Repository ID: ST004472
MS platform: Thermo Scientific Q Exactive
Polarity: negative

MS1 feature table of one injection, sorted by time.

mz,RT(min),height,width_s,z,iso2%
143.107,8.01,2.9e5,337,-,-
210.931,8.01,2.5e5,57,-,-
250.981,8.01,2.4e5,51,-,-
135.045,8.01,2.1e5,173,-,-
136.863,8.01,1.5e5,80,-,-
245.052,8.01,6.5e4,53,-,-
190.039,8.01,6.1e4,41,-,-
114.038,8.01,4.0e4,9,-,-
156.001,8.04,1.2e5,121,-,-
270.798,8.04,5.2e4,38,-,-
310.973,8.04,5.1e4,42,-,-
85.999,8.06,1.4e5,117,-,-
185.022,8.06,4.5e4,12,-,-
253.032,8.06,4.5e4,35,-,-
235.072,8.09,2.3e5,10,1,-
252.978,8.09,9.9e4,39,-,-
112.015,8.09,5.6e4,92,-,-
245.060,8.11,9.1e4,9,-,-
268.801,8.11,7.6e4,51,-,-
96.977,8.11,6.3e4,89,-,-
293.028,8.11,6.2e4,38,-,-
158.126,8.11,5.9e4,142,-,-
209.934,8.14,6.8e4,48,-,-
179.035,8.14,3.8e4,113,-,-
76.970,8.16,2.2e5,84,-,-
311.103,8.16,5.1e4,18,-,-
411.107,8.18,9.0e4,9,-,-
255.088,8.18,8.6e4,7,-,-
156.005,8.18,6.2e4,110,-,-
193.013,8.21,1.0e5,9,-,-
435.152,8.21,7.1e4,9,-,-
375.131,8.21,7.0e4,9,-,-
114.031,8.21,6.1e4,9,-,-
79.939,8.21,4.5e4,10,-,-
151.062,8.21,4.3e4,6,-,-
214.995,8.21,4.1e4,7,-,-
359.151,8.23,8.1e4,10,-,-
119.035,8.26,5.5e4,80,-,-
286.912,8.28,6.7e4,51,-,-
235.953,8.31,2.0e5,73,-,-
